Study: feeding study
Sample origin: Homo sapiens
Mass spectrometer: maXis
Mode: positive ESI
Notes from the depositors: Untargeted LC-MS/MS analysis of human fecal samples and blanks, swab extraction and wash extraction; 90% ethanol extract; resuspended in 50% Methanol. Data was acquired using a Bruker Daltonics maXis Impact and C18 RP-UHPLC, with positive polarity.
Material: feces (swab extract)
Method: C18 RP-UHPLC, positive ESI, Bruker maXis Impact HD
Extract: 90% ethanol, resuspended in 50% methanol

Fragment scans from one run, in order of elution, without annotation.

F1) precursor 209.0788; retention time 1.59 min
```
(89.0420,6)
(91.0498,7)
(92.0488,5)
(105.0335,6)
(107.0470,6)
(110.0704,6)
(116.0502,19)
(134.0595,14)
(144.0438,28)
(162.0555,100)
(163.0567,19)
(176.9815,14)
```

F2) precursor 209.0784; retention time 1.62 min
```
(89.0381,6)
(91.0544,4)
(104.9575,4)
(116.0488,19)
(134.0598,15)
(144.0447,35)
(148.0394,13)
(149.0579,9)
(162.0556,100)
(163.0596,15)
```

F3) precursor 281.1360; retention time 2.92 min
```
(92.0500,25)
(93.0534,7)
(95.0596,9)
(107.0601,7)
(108.0445,54)
(109.0456,7)
(122.0721,12)
(124.0873,100)
(125.0901,6)
(156.0118,50)
(163.0753,6)
(186.0330,43)
(204.0447,48)
(205.0429,7)
(213.1147,17)
(223.0928,7)
(279.0899,13)
(281.1353,7)
```

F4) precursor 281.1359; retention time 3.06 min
```
(92.0491,30)
(93.0526,7)
(107.0855,8)
(108.0441,38)
(110.0607,10)
(119.0890,6)
(122.0714,10)
(124.0869,100)
(125.0896,8)
(156.0117,19)
(183.0391,7)
(186.0328,18)
(187.0385,7)
(204.0434,30)
(207.0511,7)
(213.1115,10)
(223.0889,6)
(279.0963,13)
```

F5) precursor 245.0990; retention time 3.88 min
```
(107.0852,4)
(109.0653,8)
(115.0540,26)
(123.0824,11)
(123.1187,4)
(124.0850,8)
(135.0815,6)
(142.0656,14)
(157.0189,7)
(170.0605,100)
(171.0612,11)
(175.0264,7)
```

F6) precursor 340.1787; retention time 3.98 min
```
(123.0466,26)
(133.1037,22)
(136.0800,23)
(138.0432,24)
(151.0751,20)
(153.0240,23)
(165.0921,24)
(171.0341,23)
(183.0647,32)
(185.0490,23)
(193.0791,23)
(209.0770,100)
(210.0774,24)
(227.0603,37)
(233.0719,24)
(245.0685,22)
(265.1038,24)
(340.1785,39)
```

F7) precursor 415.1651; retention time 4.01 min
```
(123.0414,18)
(173.0772,9)
(181.0840,7)
(190.0642,7)
(195.0940,8)
(197.0811,9)
(209.0502,27)
(209.0768,21)
(223.0975,10)
(225.0719,7)
(227.0590,74)
(233.0754,7)
(245.0699,100)
(246.0726,8)
(255.1191,10)
(263.0805,75)
(267.1249,16)
(412.2388,7)
```

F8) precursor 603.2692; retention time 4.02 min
```
(123.0405,65)
(137.0585,28)
(181.0504,48)
(209.0801,51)
(227.0578,37)
(245.0693,94)
(255.1222,52)
(263.0791,63)
(264.0868,30)
(295.1147,33)
(307.1478,32)
(329.1645,50)
(341.1543,26)
(345.1483,60)
(361.1748,25)
(369.1494,24)
(415.1627,100)
(441.1518,31)
```

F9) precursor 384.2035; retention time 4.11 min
```
(109.1000,23)
(133.0937,14)
(135.0809,17)
(137.0972,16)
(139.0349,18)
(161.0607,17)
(179.0707,28)
(179.1057,19)
(181.0871,17)
(183.0645,14)
(195.1010,26)
(197.0767,27)
(209.0752,42)
(210.0849,20)
(213.1088,29)
(233.0692,14)
(332.1814,17)
(384.2013,100)
```

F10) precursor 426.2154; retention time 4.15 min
```
(105.0323,9)
(120.0828,4)
(179.0050,5)
(180.1010,100)
(181.1043,14)
(209.0814,8)
(215.0659,5)
(230.0747,6)
(233.0793,8)
(250.1073,5)
(256.0567,4)
(267.0540,5)
(267.1199,5)
(273.0637,5)
(283.0293,4)
(423.2516,5)
(426.2166,22)
```

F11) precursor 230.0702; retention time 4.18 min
```
(77.0377,8)
(95.0495,5)
(100.9902,4)
(105.0338,100)
(106.0380,5)
(149.0600,61)
(150.0634,5)
(160.9900,35)
(179.0021,31)
(181.0368,5)
(184.0026,5)
(197.0112,29)
(215.0218,15)
```

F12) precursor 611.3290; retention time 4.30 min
```
(133.0877,3)
(177.1097,4)
(180.0997,2)
(255.1221,2)
(295.1117,2)
(323.1432,3)
(344.1723,2)
(345.1799,11)
(346.1870,3)
(383.1708,3)
(470.2635,7)
(471.2646,4)
(486.2570,4)
(608.3148,19)
(608.8155,14)
(609.3218,12)
(609.8191,3)
(611.3231,100)
```

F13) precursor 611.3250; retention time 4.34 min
```
(89.0591,13)
(133.0864,19)
(137.0562,7)
(155.0694,8)
(180.1035,7)
(193.0812,6)
(195.0987,6)
(209.0784,7)
(237.1130,7)
(311.0834,10)
(333.0653,29)
(345.1671,7)
(413.1189,7)
(486.2519,12)
(608.3120,10)
(608.8123,10)
(609.3250,12)
(611.3216,100)
```

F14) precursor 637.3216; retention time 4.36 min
```
(197.0767,6)
(329.1554,6)
(333.0632,9)
(343.1670,33)
(344.1714,100)
(345.1760,30)
(469.2553,18)
(510.2265,7)
(512.2369,10)
(633.8343,44)
(634.3378,39)
(634.8412,7)
(635.3398,6)
(637.3222,37)
```

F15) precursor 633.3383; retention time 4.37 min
```
(89.0596,12)
(133.0846,12)
(137.0580,5)
(177.1111,6)
(209.0776,6)
(323.1460,4)
(325.1571,5)
(333.0659,6)
(343.1655,13)
(344.1741,34)
(345.1746,4)
(469.2620,5)
(481.2619,6)
(510.2217,5)
(630.3284,10)
(630.8307,11)
(631.3242,6)
(633.3375,100)
```

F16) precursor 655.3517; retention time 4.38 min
```
(89.0587,4)
(133.0859,5)
(137.0592,2)
(155.0729,2)
(173.0754,2)
(180.1027,2)
(305.1536,3)
(337.1651,2)
(339.1376,2)
(341.1570,2)
(349.1804,2)
(351.1747,2)
(397.1808,2)
(437.2303,3)
(652.3425,23)
(652.8416,13)
(653.3391,5)
(655.3484,100)
```

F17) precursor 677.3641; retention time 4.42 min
```
(89.0602,3)
(133.0853,3)
(177.1130,2)
(197.0791,2)
(217.1021,2)
(327.1580,2)
(341.1579,3)
(357.1472,2)
(381.1831,2)
(393.2154,3)
(437.2335,3)
(481.2601,4)
(525.2798,2)
(674.3555,14)
(674.8557,7)
(675.3590,5)
(675.8541,2)
(677.3622,100)
```

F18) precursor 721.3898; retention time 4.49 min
```
(89.0602,3)
(133.0844,7)
(137.0589,3)
(155.0696,3)
(177.1104,4)
(255.1293,2)
(393.2162,2)
(423.1663,2)
(437.2338,2)
(472.2068,3)
(481.2604,4)
(525.2921,2)
(569.3064,2)
(718.3804,19)
(718.8806,13)
(719.3824,6)
(719.8854,3)
(721.3879,100)
```

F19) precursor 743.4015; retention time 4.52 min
```
(89.0580,3)
(133.0855,7)
(177.1118,4)
(195.0983,2)
(209.0798,3)
(211.0931,2)
(217.1028,2)
(349.1849,4)
(385.1854,2)
(393.2078,3)
(437.2386,3)
(481.2584,2)
(525.2886,4)
(569.3176,3)
(740.3951,14)
(740.8931,10)
(741.3970,6)
(743.4003,100)
```

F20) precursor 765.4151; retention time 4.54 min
```
(89.0587,5)
(111.0449,3)
(133.0855,6)
(177.1132,5)
(197.0773,5)
(209.0791,3)
(217.1076,2)
(271.1143,4)
(297.1363,3)
(349.1816,4)
(437.2344,4)
(449.0153,3)
(453.2052,3)
(477.2213,4)
(762.4030,18)
(762.9059,13)
(763.4033,8)
(765.4150,100)
```

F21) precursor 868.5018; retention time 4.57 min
```
(120.0836,1)
(197.0772,1)
(237.1086,1)
(250.1496,1)
(267.1172,1)
(283.1205,1)
(285.1341,1)
(429.1710,1)
(437.2161,1)
(445.2205,1)
(459.2162,1)
(473.2348,1)
(477.2333,1)
(479.2278,1)
(489.2266,1)
(491.2488,1)
(532.2570,1)
(868.5012,100)
```

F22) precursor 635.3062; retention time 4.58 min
```
(123.0383,7)
(123.0810,5)
(137.0552,9)
(209.0781,8)
(323.1446,4)
(343.1289,23)
(344.1311,11)
(345.1424,6)
(510.2205,100)
(511.2245,34)
(512.2277,4)
(635.3051,31)
```

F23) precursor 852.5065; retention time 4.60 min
```
(852.5068,100)
```

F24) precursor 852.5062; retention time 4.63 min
```
(133.0839,6)
(197.0729,2)
(209.0807,3)
(211.0908,2)
(227.0839,2)
(255.1203,3)
(295.1047,2)
(295.1523,2)
(415.1918,3)
(455.2092,2)
(459.2064,3)
(471.2125,3)
(475.2496,2)
(477.2198,2)
(509.2337,2)
(729.8859,2)
(850.4567,2)
(852.5068,100)
```

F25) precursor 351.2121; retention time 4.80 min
```
(121.1005,3)
(123.0408,5)
(123.0801,6)
(149.1287,3)
(163.0703,3)
(177.0899,4)
(191.0744,3)
(203.0680,4)
(209.0767,3)
(235.1287,3)
(265.1424,3)
(277.1338,4)
(291.1563,6)
(293.1317,11)
(294.1367,4)
(333.2007,5)
(349.1902,17)
(351.2124,100)
```

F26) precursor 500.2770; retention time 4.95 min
```
(123.0395,4)
(137.0562,9)
(139.0066,5)
(171.0635,4)
(181.0818,10)
(193.0808,4)
(195.0968,4)
(223.0934,6)
(237.1048,6)
(253.0987,4)
(261.1058,5)
(269.1345,4)
(295.1459,5)
(380.3290,100)
(381.3331,27)
(500.2766,97)
```

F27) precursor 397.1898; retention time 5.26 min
```
(109.0644,29)
(121.0639,31)
(123.0433,57)
(123.0829,38)
(137.0606,27)
(139.0088,34)
(153.0531,25)
(163.0757,45)
(167.0934,32)
(181.0856,25)
(193.0858,28)
(205.1264,23)
(209.0805,100)
(223.0988,27)
(239.0956,24)
(267.1245,33)
(395.2021,28)
(397.1860,26)
```

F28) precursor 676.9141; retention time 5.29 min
```
(87.0446,13)
(89.0614,51)
(102.0700,30)
(123.0435,18)
(124.0820,33)
(133.0883,100)
(137.0604,15)
(144.0780,28)
(146.0964,17)
(155.1005,14)
(166.0923,20)
(177.1148,49)
(181.0861,14)
(197.0811,13)
(209.0817,21)
(211.0978,11)
(223.0977,11)
(311.1511,12)
```

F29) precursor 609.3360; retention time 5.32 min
```
(123.0427,11)
(124.0834,8)
(133.0873,24)
(137.0600,10)
(144.0802,9)
(168.1037,12)
(177.1144,15)
(180.1042,46)
(181.0862,9)
(181.1074,10)
(197.0798,14)
(233.0733,12)
(237.1140,12)
(287.1410,13)
(301.1586,100)
(302.1611,32)
(303.1623,8)
(305.1530,19)
```

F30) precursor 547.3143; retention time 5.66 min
```
(255.1431,37)
(256.1465,9)
(362.2154,7)
(420.2227,4)
(421.2254,7)
(422.2348,100)
(423.2372,34)
(424.2407,5)
(547.3149,23)
```

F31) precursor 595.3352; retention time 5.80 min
```
(180.0978,100)
(181.1007,10)
(303.1641,37)
(304.1676,7)
(470.2559,4)
```

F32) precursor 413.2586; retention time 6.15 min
```
(97.0636,5)
(109.0650,6)
(119.0844,11)
(123.0394,15)
(123.0786,10)
(139.0750,6)
(149.0940,5)
(153.0865,5)
(161.1293,5)
(179.0637,5)
(181.0790,7)
(185.1296,5)
(197.0741,7)
(209.0764,14)
(237.1063,5)
(255.1171,5)
(411.2397,27)
(413.2591,100)
```

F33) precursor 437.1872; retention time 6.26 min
```
(95.0839,6)
(97.0635,6)
(99.0405,6)
(111.0420,6)
(111.0764,9)
(123.0380,6)
(137.0557,12)
(139.0022,11)
(145.0983,7)
(179.0665,5)
(191.0653,7)
(209.0796,7)
(243.0936,6)
(251.0935,8)
(281.0912,5)
(435.2317,6)
(435.2578,9)
(437.1872,100)
```

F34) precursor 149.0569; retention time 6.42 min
```
(77.0376,37)
(95.0479,16)
(105.0320,100)
(106.0347,8)
(149.0571,18)
```

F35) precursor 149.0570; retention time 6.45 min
```
(77.0375,31)
(95.0470,11)
(105.0322,100)
(106.0354,12)
(149.0566,20)
```

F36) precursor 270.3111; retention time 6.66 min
```
(97.0632,1)
(102.1260,3)
(123.0790,3)
(137.0942,2)
(184.2023,4)
(186.2181,34)
(187.2233,4)
(270.3110,100)
```

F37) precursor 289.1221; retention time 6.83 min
```
(95.0839,15)
(97.0624,12)
(99.0443,8)
(109.0986,6)
(121.1005,8)
(123.0777,11)
(131.0840,6)
(135.0764,5)
(135.1132,7)
(137.0555,5)
(137.0936,5)
(157.0186,6)
(161.0317,6)
(161.0897,6)
(169.0147,6)
(171.0967,5)
(287.1062,6)
(289.1223,100)
```

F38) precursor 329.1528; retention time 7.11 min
```
(88.0751,41)
(97.0640,94)
(106.0850,59)
(109.0657,46)
(111.0789,43)
(121.0998,78)
(123.0398,54)
(123.0774,100)
(137.0941,75)
(139.0042,62)
(139.0725,54)
(151.0733,55)
(171.0306,44)
(175.0227,44)
(197.0723,73)
(255.1159,64)
(312.3249,67)
(327.2460,95)
```

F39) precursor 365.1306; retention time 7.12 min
```
(97.0650,11)
(109.0629,10)
(109.1006,7)
(111.0796,7)
(121.0616,10)
(121.1008,12)
(125.0944,12)
(163.0728,8)
(173.0924,7)
(181.0818,13)
(193.0793,7)
(235.1298,8)
(237.1019,8)
(277.1705,9)
(305.2044,8)
(307.1501,8)
(363.1844,11)
(365.1317,100)
```

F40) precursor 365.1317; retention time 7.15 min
```
(81.0686,6)
(97.0645,7)
(123.0778,14)
(137.0589,6)
(139.0050,7)
(147.1131,6)
(157.0144,7)
(171.0323,6)
(191.0755,8)
(193.0831,6)
(209.0807,6)
(223.0904,6)
(265.1360,5)
(277.1345,5)
(307.1509,10)
(363.1752,12)
(363.2457,7)
(365.1296,100)
```

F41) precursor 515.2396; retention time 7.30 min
```
(97.0633,43)
(123.0403,100)
(123.0797,68)
(137.0544,87)
(137.0941,46)
(181.0821,95)
(183.0621,51)
(193.0790,42)
(195.0969,77)
(197.0752,67)
(209.0751,64)
(237.1082,61)
(253.1402,51)
(255.1147,70)
(267.1172,75)
(271.1142,50)
(512.3156,53)
(512.8152,44)
```

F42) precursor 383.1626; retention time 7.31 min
```
(97.0637,56)
(109.0645,33)
(109.0985,39)
(121.0597,36)
(121.0985,62)
(123.0404,100)
(123.0794,79)
(149.0930,46)
(171.0321,33)
(179.0650,32)
(181.0820,35)
(183.0595,29)
(193.0807,32)
(195.0963,44)
(209.0748,35)
(223.0887,47)
(237.1064,32)
(255.1170,56)
```

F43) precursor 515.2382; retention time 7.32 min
```
(123.0402,100)
(123.0775,50)
(133.0843,43)
(137.0556,50)
(157.0131,36)
(177.0893,48)
(179.1015,36)
(181.0806,62)
(193.0805,51)
(195.0954,39)
(197.0766,59)
(209.0767,35)
(237.1067,63)
(251.1199,45)
(255.1168,59)
(267.1191,39)
(512.3198,56)
(513.2618,40)
```

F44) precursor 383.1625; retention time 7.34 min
```
(97.0639,42)
(115.0743,43)
(121.0614,49)
(123.0394,100)
(123.0787,66)
(133.0990,45)
(139.0711,60)
(179.1067,73)
(183.0608,56)
(193.0817,54)
(195.1001,52)
(197.0765,74)
(209.0744,41)
(223.0899,65)
(237.1051,50)
(255.1177,48)
(381.1874,67)
(381.2185,46)
```

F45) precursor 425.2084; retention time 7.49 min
```
(121.0985,57)
(123.0396,100)
(123.0796,93)
(139.0035,56)
(163.0695,75)
(173.1305,55)
(181.0803,92)
(193.0818,77)
(195.0955,51)
(209.0746,62)
(221.1113,53)
(223.0908,50)
(235.1279,82)
(237.1056,97)
(255.1156,64)
(267.1205,79)
(423.1927,67)
(425.2078,71)
```

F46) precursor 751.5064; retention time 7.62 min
```
(123.0406,3)
(123.0788,2)
(133.0843,1)
(137.0564,2)
(181.0808,1)
(197.0763,2)
(209.0773,2)
(211.0915,1)
(237.1053,2)
(251.0873,1)
(253.1350,1)
(255.1205,2)
(283.1153,1)
(345.1497,2)
(355.1688,1)
(381.1814,1)
(403.1873,1)
(751.5082,100)
```

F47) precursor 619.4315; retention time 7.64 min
```
(181.0830,1)
(197.0764,1)
(209.0781,2)
(289.9372,2)
(290.9202,1)
(331.9504,2)
(351.9572,2)
(393.9660,7)
(413.9743,4)
(415.9703,3)
(455.9825,4)
(457.9763,2)
(475.9884,5)
(477.9821,8)
(539.9994,24)
(541.0027,2)
(558.0097,8)
(619.4313,100)
```

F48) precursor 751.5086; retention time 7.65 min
```
(123.0416,1)
(123.0779,1)
(137.0550,2)
(181.0803,1)
(183.0622,1)
(195.0957,2)
(197.0762,1)
(209.0773,1)
(221.1112,1)
(223.0900,1)
(239.1209,1)
(251.1254,1)
(253.1026,1)
(255.1174,1)
(295.1490,1)
(309.1553,1)
(381.1862,1)
(751.5080,100)
```

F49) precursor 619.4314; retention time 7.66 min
```
(123.0415,2)
(181.0827,1)
(269.9346,2)
(289.9407,2)
(329.1535,1)
(331.9510,2)
(351.9576,2)
(393.9663,5)
(413.9733,4)
(415.9672,3)
(455.9839,5)
(457.9811,1)
(475.9885,5)
(477.9829,9)
(539.9999,21)
(541.0027,3)
(558.0100,7)
(619.4312,100)
```

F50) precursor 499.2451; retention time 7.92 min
```
(121.0590,40)
(123.0405,100)
(123.0783,48)
(137.0940,34)
(139.0718,52)
(179.0653,32)
(181.0806,66)
(183.0597,31)
(195.0955,42)
(197.0772,63)
(209.0755,59)
(221.1128,33)
(223.0933,57)
(237.1070,62)
(255.1149,87)
(267.1183,56)
(295.1484,62)
(499.2397,45)
```

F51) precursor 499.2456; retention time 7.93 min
```
(109.0635,29)
(123.0404,100)
(123.0805,63)
(137.0550,28)
(139.0739,30)
(157.0167,29)
(181.0815,87)
(193.0812,28)
(195.0961,47)
(197.0762,49)
(209.0752,53)
(235.1264,34)
(237.1077,72)
(251.1247,41)
(255.1192,31)
(267.1167,46)
(295.1445,32)
(497.2322,36)
```

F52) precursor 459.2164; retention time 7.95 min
```
(109.0639,9)
(123.0420,24)
(123.0801,29)
(137.0560,16)
(151.0727,8)
(153.0513,9)
(165.0891,8)
(179.1039,10)
(181.0796,16)
(183.0602,15)
(195.0985,12)
(197.0781,11)
(209.0743,10)
(255.1149,14)
(267.1179,9)
(269.1312,13)
(329.1543,11)
(457.3433,100)
```

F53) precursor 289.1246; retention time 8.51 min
```
(95.0860,5)
(97.0626,13)
(109.0625,10)
(115.0367,5)
(119.0838,9)
(121.0991,6)
(123.0397,5)
(135.0798,5)
(139.1115,5)
(143.0868,7)
(157.0156,5)
(159.1154,5)
(169.0846,6)
(209.1118,5)
(287.1109,5)
(289.1251,100)
```

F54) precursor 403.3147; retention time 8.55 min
```
(97.0676,8)
(123.0410,34)
(123.0786,14)
(123.1162,8)
(137.0573,17)
(137.0960,15)
(165.0522,11)
(177.0889,9)
(179.0650,18)
(179.1048,8)
(181.0839,13)
(197.0780,34)
(211.0923,11)
(255.1151,29)
(271.1143,9)
(329.1620,8)
(401.3036,9)
(403.3151,100)
```

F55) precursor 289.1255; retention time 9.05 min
```
(93.0690,12)
(97.0660,9)
(99.0473,6)
(105.0710,8)
(109.0642,5)
(119.0841,9)
(121.1014,11)
(123.0809,12)
(125.0577,7)
(133.1013,8)
(139.0747,7)
(147.1163,5)
(151.1103,5)
(155.0696,5)
(163.1112,5)
(179.1049,8)
(287.1088,11)
(289.1244,100)
```

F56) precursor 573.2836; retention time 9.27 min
```
(123.0412,100)
(123.0801,36)
(137.0572,52)
(181.0828,77)
(183.0613,27)
(195.0987,49)
(197.0786,51)
(209.0771,38)
(237.1097,59)
(255.1221,29)
(267.1212,29)
(271.1151,27)
(295.1521,30)
(311.1462,35)
(313.1610,36)
(329.1545,64)
(571.3139,30)
(571.4313,28)
```

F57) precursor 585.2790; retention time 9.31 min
```
(123.0423,22)
(123.0817,15)
(137.0577,11)
(181.0844,13)
(193.0835,12)
(195.0975,10)
(197.0773,18)
(209.0776,17)
(237.1077,9)
(255.1180,12)
(267.1209,10)
(295.1500,12)
(299.1383,100)
(300.1426,15)
(301.1520,9)
(311.1484,14)
(329.1570,24)
(341.1570,12)
```

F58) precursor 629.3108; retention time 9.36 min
```
(123.0416,51)
(137.0571,33)
(181.0812,47)
(183.0635,50)
(195.0994,42)
(197.0764,46)
(209.0777,64)
(223.0952,28)
(237.1087,38)
(253.1033,27)
(255.1201,65)
(269.1364,28)
(295.1504,31)
(309.1313,26)
(329.1546,100)
(341.1555,42)
(367.1704,37)
(369.1852,39)
```

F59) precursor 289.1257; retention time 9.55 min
```
(81.0694,4)
(95.0846,11)
(97.0643,11)
(105.0671,5)
(109.0663,5)
(109.1017,5)
(111.0817,6)
(119.0854,5)
(121.1006,9)
(139.0714,5)
(139.1134,5)
(153.0568,5)
(165.0879,4)
(169.0874,5)
(187.1103,4)
(235.0939,6)
(287.1112,7)
(289.1252,100)
```

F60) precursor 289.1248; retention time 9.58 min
```
(81.0686,5)
(93.0686,7)
(95.0497,9)
(97.0641,10)
(99.0446,8)
(109.0649,9)
(121.1011,6)
(123.0830,14)
(135.0811,5)
(137.1000,4)
(139.0750,8)
(145.0990,4)
(147.0903,4)
(159.1192,5)
(169.0861,5)
(205.1166,4)
(243.1263,4)
(289.1256,100)
```

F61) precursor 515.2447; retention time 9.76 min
```
(123.0421,100)
(123.0795,38)
(137.0580,72)
(177.0904,33)
(181.0827,57)
(183.0620,34)
(195.0986,33)
(197.0797,54)
(209.0774,56)
(223.0945,40)
(237.1076,55)
(255.1202,44)
(267.1194,63)
(283.2640,33)
(295.1493,40)
(325.1621,29)
(513.2665,31)
(513.4144,30)
```

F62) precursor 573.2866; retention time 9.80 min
```
(123.0415,100)
(123.0802,30)
(137.0555,56)
(181.0840,70)
(195.0993,43)
(197.0781,65)
(209.0769,39)
(211.0946,28)
(237.1090,48)
(255.1195,51)
(267.1204,31)
(281.1358,28)
(295.1479,29)
(311.1460,28)
(313.1631,29)
(329.1566,86)
(571.2982,29)
(571.4663,82)
```

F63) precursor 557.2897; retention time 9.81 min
```
(123.0414,100)
(123.0801,42)
(137.0576,64)
(181.0824,54)
(195.0978,49)
(197.0786,45)
(209.0778,42)
(223.0954,28)
(237.1077,29)
(251.1237,34)
(253.1415,27)
(255.1189,39)
(267.1219,28)
(295.1521,31)
(311.1459,31)
(313.1619,26)
(555.2759,26)
(557.2878,31)
```

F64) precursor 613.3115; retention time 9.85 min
```
(123.0414,100)
(137.0565,64)
(179.0675,34)
(181.0821,72)
(195.0999,49)
(197.0790,43)
(209.0780,66)
(235.1289,36)
(237.1097,60)
(251.1241,41)
(253.1041,41)
(255.1184,54)
(267.1194,35)
(295.1506,62)
(311.1448,44)
(329.1569,92)
(341.1559,42)
(611.3322,34)
```

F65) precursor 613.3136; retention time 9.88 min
```
(123.0401,100)
(123.0807,50)
(137.0569,67)
(179.0667,46)
(181.0842,96)
(195.0997,56)
(197.0777,49)
(209.0781,51)
(223.0927,46)
(237.1084,57)
(255.1188,58)
(295.1491,70)
(309.1308,60)
(309.1648,48)
(311.1476,47)
(313.1596,43)
(329.1551,92)
(341.1563,47)
```

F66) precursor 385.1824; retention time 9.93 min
```
(95.0477,18)
(107.0857,12)
(121.0629,19)
(123.0416,62)
(123.0800,33)
(123.1162,13)
(137.0560,23)
(138.0642,16)
(179.0680,14)
(179.1046,19)
(181.0835,36)
(183.0628,29)
(195.0976,13)
(197.0780,20)
(209.0751,13)
(237.1089,19)
(255.1197,100)
(385.1771,18)
```

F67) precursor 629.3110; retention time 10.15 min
```
(123.0419,100)
(123.0797,37)
(137.0569,44)
(181.0833,75)
(183.0626,33)
(195.1002,34)
(197.0781,46)
(209.0791,46)
(237.1065,48)
(255.1190,52)
(295.1492,37)
(313.1628,46)
(323.1459,42)
(325.1591,36)
(329.1564,64)
(341.1558,40)
(369.1895,35)
(627.3398,33)
```

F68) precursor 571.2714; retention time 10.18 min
```
(123.0419,100)
(123.0800,39)
(137.0566,87)
(177.0896,30)
(181.0829,65)
(195.0968,47)
(197.0782,57)
(209.0781,55)
(237.1092,52)
(251.1253,34)
(253.1050,41)
(255.1201,75)
(279.1175,34)
(295.1520,39)
(311.1484,43)
(313.1625,40)
(329.1565,69)
(569.3188,30)
```

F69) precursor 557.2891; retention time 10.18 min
```
(123.0412,100)
(123.0804,63)
(137.0573,73)
(179.0682,34)
(181.0844,84)
(195.1004,64)
(197.0786,51)
(209.0782,55)
(223.0927,40)
(235.1296,34)
(237.1091,50)
(251.1267,44)
(255.1199,72)
(295.1498,38)
(311.1456,40)
(313.1613,40)
(329.1582,35)
(557.2911,35)
```

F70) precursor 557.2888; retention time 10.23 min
```
(123.0418,100)
(137.0568,45)
(181.0834,70)
(195.0984,56)
(197.0779,66)
(209.0800,30)
(223.0945,41)
(237.1116,60)
(251.1254,31)
(253.1398,30)
(255.1190,63)
(267.1169,33)
(283.1138,37)
(295.1493,45)
(311.1441,36)
(329.1582,36)
(555.2757,35)
(557.2934,37)
```

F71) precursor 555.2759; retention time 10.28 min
```
(123.0411,100)
(137.0568,60)
(137.0962,41)
(179.0682,40)
(181.0838,88)
(193.0840,59)
(195.0999,58)
(197.0792,55)
(209.0790,70)
(223.0929,42)
(237.1096,63)
(251.1267,41)
(255.1224,39)
(267.1182,43)
(295.1183,39)
(295.1500,42)
(311.1449,47)
(552.6337,73)
```

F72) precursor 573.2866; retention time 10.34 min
```
(123.0415,73)
(137.0568,52)
(139.0735,28)
(181.0837,65)
(183.0607,35)
(195.0999,49)
(197.0782,62)
(209.0792,38)
(223.0949,41)
(237.1077,50)
(255.1196,61)
(267.1210,47)
(295.1492,30)
(311.1478,27)
(313.1637,28)
(329.1577,100)
(571.2922,29)
(571.4680,35)
```

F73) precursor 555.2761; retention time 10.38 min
```
(97.0650,36)
(123.0421,100)
(123.0811,57)
(137.0571,53)
(177.0880,35)
(179.0668,33)
(181.0829,87)
(193.0830,34)
(195.0990,48)
(197.0790,39)
(209.0789,32)
(223.0942,38)
(235.1291,34)
(237.1084,70)
(255.1191,52)
(295.1516,41)
(311.1430,40)
(552.6374,60)
```

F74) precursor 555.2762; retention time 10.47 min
```
(123.0412,100)
(123.0795,63)
(137.0582,35)
(181.0838,54)
(195.0988,45)
(197.0774,43)
(209.0773,38)
(223.0947,37)
(235.1299,35)
(237.1095,59)
(251.1261,39)
(253.1036,44)
(295.1518,63)
(309.1670,37)
(311.1471,35)
(552.6367,66)
(553.2866,37)
(555.2767,35)
```
